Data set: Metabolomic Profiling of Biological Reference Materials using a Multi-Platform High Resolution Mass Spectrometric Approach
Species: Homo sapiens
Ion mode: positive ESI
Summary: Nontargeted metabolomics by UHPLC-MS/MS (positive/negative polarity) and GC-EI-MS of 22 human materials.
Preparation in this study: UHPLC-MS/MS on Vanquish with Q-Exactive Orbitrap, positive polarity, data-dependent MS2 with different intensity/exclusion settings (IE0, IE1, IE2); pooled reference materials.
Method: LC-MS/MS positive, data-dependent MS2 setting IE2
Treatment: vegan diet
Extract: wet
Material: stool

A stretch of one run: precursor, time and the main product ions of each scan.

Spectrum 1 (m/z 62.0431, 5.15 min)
tall (over 40%): 62.043
short (up to 10%): 50.947

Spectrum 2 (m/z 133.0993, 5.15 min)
tall (over 40%): 87.100
medium (10 to 40%): 86.096	69.034
short (up to 10%): 105.037

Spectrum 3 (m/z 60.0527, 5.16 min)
tall (over 40%): 60.053
short (up to 10%): 54.006

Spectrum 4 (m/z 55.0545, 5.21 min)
tall (over 40%): 55.055
medium (10 to 40%): 53.039	53.002
short (up to 10%): 51.023

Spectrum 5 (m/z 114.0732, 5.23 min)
tall (over 40%): 72.937	90.948
medium (10 to 40%): 91.057	108.958
short (up to 10%): 73.047	72.081	68.049

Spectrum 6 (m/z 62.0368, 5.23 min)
tall (over 40%): 62.037
short (up to 10%): 55.562

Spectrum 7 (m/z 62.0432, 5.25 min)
tall (over 40%): 62.043
short (up to 10%): 59.521	53.103	53.106	59.712

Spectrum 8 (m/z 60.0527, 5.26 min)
tall (over 40%): 60.053
short (up to 10%): 54.006	58.057

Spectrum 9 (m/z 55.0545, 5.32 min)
tall (over 40%): 55.055
medium (10 to 40%): 53.039	53.003
short (up to 10%): 51.023

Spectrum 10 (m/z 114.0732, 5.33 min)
tall (over 40%): 72.937	90.948
medium (10 to 40%): 91.057	108.958
short (up to 10%): 73.047	72.081	68.049

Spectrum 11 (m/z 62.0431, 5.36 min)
tall (over 40%): 62.043	62.037
medium (10 to 40%): 62.032

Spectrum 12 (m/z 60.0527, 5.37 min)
tall (over 40%): 60.053
short (up to 10%): 54.006

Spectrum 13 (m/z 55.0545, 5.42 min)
tall (over 40%): 55.055
medium (10 to 40%): 53.039	53.003
short (up to 10%): 51.023

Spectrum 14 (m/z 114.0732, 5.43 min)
tall (over 40%): 72.937	90.948
medium (10 to 40%): 91.057	108.958
short (up to 10%): 73.047	72.081	68.049

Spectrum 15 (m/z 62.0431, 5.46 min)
tall (over 40%): 62.043
short (up to 10%): 59.521	52.295

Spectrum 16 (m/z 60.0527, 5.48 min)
tall (over 40%): 60.053
short (up to 10%): 54.006

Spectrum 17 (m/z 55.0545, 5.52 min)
tall (over 40%): 55.054
medium (10 to 40%): 53.039	53.003
short (up to 10%): 51.023

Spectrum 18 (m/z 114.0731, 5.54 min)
tall (over 40%): 72.937	90.948
medium (10 to 40%): 91.057	108.958
short (up to 10%): 73.047	72.081	68.049

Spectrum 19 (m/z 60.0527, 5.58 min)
tall (over 40%): 60.053
short (up to 10%): 54.006

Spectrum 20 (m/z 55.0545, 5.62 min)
tall (over 40%): 55.054
medium (10 to 40%): 53.039	53.002
short (up to 10%): 51.023

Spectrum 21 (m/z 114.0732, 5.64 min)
tall (over 40%): 72.937	90.948
medium (10 to 40%): 91.057	108.958
short (up to 10%): 73.047	72.081	68.050

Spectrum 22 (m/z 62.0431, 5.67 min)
tall (over 40%): 62.043
short (up to 10%): 59.521

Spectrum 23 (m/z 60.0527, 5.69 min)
tall (over 40%): 60.053
short (up to 10%): 54.006	50.897

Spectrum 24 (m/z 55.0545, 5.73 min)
tall (over 40%): 55.054
medium (10 to 40%): 53.039	53.002
short (up to 10%): 51.023

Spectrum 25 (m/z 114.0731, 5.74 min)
tall (over 40%): 72.937	90.948
medium (10 to 40%): 91.057	108.958
short (up to 10%): 73.047	72.081	68.050

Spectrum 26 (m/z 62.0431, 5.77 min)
tall (over 40%): 62.043
short (up to 10%): 59.521	50.830

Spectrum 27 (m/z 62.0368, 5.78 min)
tall (over 40%): 62.037
short (up to 10%): 59.521	50.278

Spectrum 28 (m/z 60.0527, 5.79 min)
tall (over 40%): 60.053
short (up to 10%): 54.052

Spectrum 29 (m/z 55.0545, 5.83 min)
tall (over 40%): 55.055
medium (10 to 40%): 53.039	53.003
short (up to 10%): 51.023

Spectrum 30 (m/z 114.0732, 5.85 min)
tall (over 40%): 72.937	90.948
medium (10 to 40%): 91.057	108.958
short (up to 10%): 73.047	72.081

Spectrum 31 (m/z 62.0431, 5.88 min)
tall (over 40%): 62.043	62.037	62.032

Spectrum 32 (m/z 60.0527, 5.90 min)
tall (over 40%): 60.053
short (up to 10%): 54.006	58.037

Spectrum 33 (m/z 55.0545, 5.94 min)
tall (over 40%): 55.055
medium (10 to 40%): 53.039	53.002
short (up to 10%): 51.023

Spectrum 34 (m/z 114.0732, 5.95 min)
tall (over 40%): 72.937	90.948
medium (10 to 40%): 91.057	108.958
short (up to 10%): 73.047	72.081	68.049

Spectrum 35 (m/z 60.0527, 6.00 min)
tall (over 40%): 60.053
short (up to 10%): 54.006

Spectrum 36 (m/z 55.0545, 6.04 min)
tall (over 40%): 55.055
medium (10 to 40%): 53.039	53.003

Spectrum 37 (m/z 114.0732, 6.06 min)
tall (over 40%): 72.937	90.948
medium (10 to 40%): 91.057	108.958
short (up to 10%): 73.047	72.081	68.050

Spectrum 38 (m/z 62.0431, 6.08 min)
tall (over 40%): 62.043
short (up to 10%): 58.120	57.102

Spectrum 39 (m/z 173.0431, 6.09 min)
tall (over 40%): 173.043
medium (10 to 40%): 86.096
short (up to 10%): 127.123	113.118	131.117	169.096	121.868

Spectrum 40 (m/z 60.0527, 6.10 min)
tall (over 40%): 60.053
short (up to 10%): 54.006

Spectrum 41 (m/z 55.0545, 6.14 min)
tall (over 40%): 55.054
medium (10 to 40%): 53.039	53.002
short (up to 10%): 51.023

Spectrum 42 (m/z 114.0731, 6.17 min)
tall (over 40%): 72.937	90.948
medium (10 to 40%): 91.057	108.958
short (up to 10%): 73.047	72.081	68.050

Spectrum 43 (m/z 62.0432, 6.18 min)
tall (over 40%): 62.043	62.037
medium (10 to 40%): 62.032
short (up to 10%): 61.891

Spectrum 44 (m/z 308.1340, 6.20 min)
tall (over 40%): 272.113	262.127	244.117	290.123
medium (10 to 40%): 84.044	210.112	195.074	164.107	86.096	278.111
short (up to 10%): 85.048	224.002	226.106	283.018

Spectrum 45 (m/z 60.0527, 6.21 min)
tall (over 40%): 60.053
short (up to 10%): 54.006

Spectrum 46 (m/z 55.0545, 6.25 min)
tall (over 40%): 55.055
medium (10 to 40%): 53.039	53.002
short (up to 10%): 51.023

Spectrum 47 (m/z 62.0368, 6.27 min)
tall (over 40%): 62.037
medium (10 to 40%): 59.521
short (up to 10%): 55.355	57.429	50.661

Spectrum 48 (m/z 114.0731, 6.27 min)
tall (over 40%): 72.937	90.948
medium (10 to 40%): 91.057	108.958
short (up to 10%): 73.047	72.081	68.049

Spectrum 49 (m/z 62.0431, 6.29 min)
tall (over 40%): 62.043
short (up to 10%): 50.742	59.356	57.746

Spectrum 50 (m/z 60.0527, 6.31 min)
tall (over 40%): 60.053	60.081	60.045

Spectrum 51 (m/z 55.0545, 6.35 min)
tall (over 40%): 55.055
medium (10 to 40%): 53.039	53.003
short (up to 10%): 51.023

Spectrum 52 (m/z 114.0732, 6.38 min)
tall (over 40%): 72.937	90.948
medium (10 to 40%): 91.057	108.958
short (up to 10%): 73.047	72.081	68.049

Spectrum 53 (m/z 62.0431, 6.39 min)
tall (over 40%): 62.043
short (up to 10%): 55.365	50.284	55.338	58.641

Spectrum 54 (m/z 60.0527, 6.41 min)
tall (over 40%): 60.053
short (up to 10%): 54.006	50.911

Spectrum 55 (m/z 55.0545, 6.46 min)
tall (over 40%): 55.054
medium (10 to 40%): 53.039	53.002
short (up to 10%): 51.023	50.015

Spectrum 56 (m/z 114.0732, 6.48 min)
tall (over 40%): 72.937	90.948
medium (10 to 40%): 91.057	108.958
short (up to 10%): 73.047	72.081	68.050

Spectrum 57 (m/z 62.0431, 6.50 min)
tall (over 40%): 62.043
short (up to 10%): 51.692

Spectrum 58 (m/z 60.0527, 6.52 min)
tall (over 40%): 60.053
short (up to 10%): 54.006	57.064

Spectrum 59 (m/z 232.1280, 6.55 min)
tall (over 40%): 185.120
medium (10 to 40%): 232.128	168.092
short (up to 10%): 139.095	214.118	167.109	188.103	215.101	140.070	174.127	150.975	169.081	132.150	71.957

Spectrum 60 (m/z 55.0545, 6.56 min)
tall (over 40%): 55.054
medium (10 to 40%): 53.039	53.002
short (up to 10%): 51.023

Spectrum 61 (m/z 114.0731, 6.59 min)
tall (over 40%): 72.937	90.947
medium (10 to 40%): 91.057	108.958
short (up to 10%): 73.047	72.081	68.049

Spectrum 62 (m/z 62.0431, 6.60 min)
tall (over 40%): 62.043	62.037
medium (10 to 40%): 62.032

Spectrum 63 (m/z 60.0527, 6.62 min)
tall (over 40%): 60.053
short (up to 10%): 54.006

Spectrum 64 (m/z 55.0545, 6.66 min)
tall (over 40%): 55.054
medium (10 to 40%): 53.039	53.002
short (up to 10%): 51.023

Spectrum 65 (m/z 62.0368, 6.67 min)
tall (over 40%): 62.037
short (up to 10%): 57.623

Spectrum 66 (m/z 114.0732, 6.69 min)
tall (over 40%): 72.937	90.948
medium (10 to 40%): 91.057	108.958
short (up to 10%): 73.047	72.081	68.050

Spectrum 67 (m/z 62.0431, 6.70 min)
tall (over 40%): 62.043
short (up to 10%): 59.521	58.677

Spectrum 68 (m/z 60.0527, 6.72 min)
tall (over 40%): 60.053
short (up to 10%): 54.006	57.024

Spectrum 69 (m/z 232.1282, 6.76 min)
tall (over 40%): 185.120
medium (10 to 40%): 232.129	168.093
short (up to 10%): 214.118	139.095	167.109	174.127	215.101	213.922	78.878

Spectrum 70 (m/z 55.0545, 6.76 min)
tall (over 40%): 55.054
medium (10 to 40%): 53.039	53.002
short (up to 10%): 51.023

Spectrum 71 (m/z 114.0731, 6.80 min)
tall (over 40%): 72.937	90.948
medium (10 to 40%): 91.057	108.958
short (up to 10%): 73.047	72.081	68.049

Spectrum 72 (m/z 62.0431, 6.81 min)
tall (over 40%): 62.043
short (up to 10%): 55.857	59.521

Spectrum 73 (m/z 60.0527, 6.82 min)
tall (over 40%): 60.053
short (up to 10%): 54.006

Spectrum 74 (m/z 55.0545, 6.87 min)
tall (over 40%): 55.054
medium (10 to 40%): 53.039	53.002
short (up to 10%): 51.023

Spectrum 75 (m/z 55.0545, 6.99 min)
tall (over 40%): 55.055
medium (10 to 40%): 53.039	53.003
short (up to 10%): 51.023

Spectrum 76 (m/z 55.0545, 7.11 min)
tall (over 40%): 55.054
medium (10 to 40%): 53.039	53.002
short (up to 10%): 51.023

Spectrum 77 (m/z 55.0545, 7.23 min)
tall (over 40%): 55.054
medium (10 to 40%): 53.039	53.002
short (up to 10%): 51.023

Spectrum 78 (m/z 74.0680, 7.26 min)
tall (over 40%): 56.058
medium (10 to 40%): 74.068	56.050	57.034	68.526
short (up to 10%): 59.521	54.042	71.029	58.533

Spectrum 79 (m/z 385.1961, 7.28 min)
tall (over 40%): 241.154
medium (10 to 40%): 259.165	223.144	256.117	367.187	367.334
short (up to 10%): 256.093	337.173	130.086	84.081	127.038	70.065	124.076	349.136

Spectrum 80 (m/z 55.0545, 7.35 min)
tall (over 40%): 55.055
medium (10 to 40%): 53.039	53.003
short (up to 10%): 51.023

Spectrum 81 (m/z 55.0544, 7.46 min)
tall (over 40%): 55.054	53.039
medium (10 to 40%): 53.002
short (up to 10%): 51.023

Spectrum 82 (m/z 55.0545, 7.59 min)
tall (over 40%): 55.055
medium (10 to 40%): 53.039	53.002
short (up to 10%): 53.014	51.023

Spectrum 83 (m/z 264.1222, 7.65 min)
tall (over 40%): 99.044	164.070	220.097	179.082	218.117	69.033	166.086	101.060	190.050
medium (10 to 40%): 120.081	246.093	115.062	174.091	97.052

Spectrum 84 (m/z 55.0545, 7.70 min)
tall (over 40%): 55.055
medium (10 to 40%): 53.039	53.003
short (up to 10%): 51.023	52.895

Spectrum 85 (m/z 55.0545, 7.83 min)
tall (over 40%): 55.055
medium (10 to 40%): 53.039	53.003
short (up to 10%): 51.023

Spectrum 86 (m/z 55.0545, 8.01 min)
tall (over 40%): 55.054
medium (10 to 40%): 53.039	53.003
short (up to 10%): 51.023

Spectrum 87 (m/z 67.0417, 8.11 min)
tall (over 40%): 65.039
medium (10 to 40%): 56.965	53.002	61.547

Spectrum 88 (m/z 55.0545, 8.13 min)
tall (over 40%): 55.055	53.039
medium (10 to 40%): 53.002
short (up to 10%): 51.023

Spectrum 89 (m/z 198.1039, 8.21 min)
tall (over 40%): 154.087	198.104
medium (10 to 40%): 153.111	155.090
short (up to 10%): 125.088	180.093	126.092

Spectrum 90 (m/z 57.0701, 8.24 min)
tall (over 40%): 53.002
medium (10 to 40%): 55.055

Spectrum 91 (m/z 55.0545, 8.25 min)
tall (over 40%): 55.055
medium (10 to 40%): 53.039	53.003
short (up to 10%): 51.023
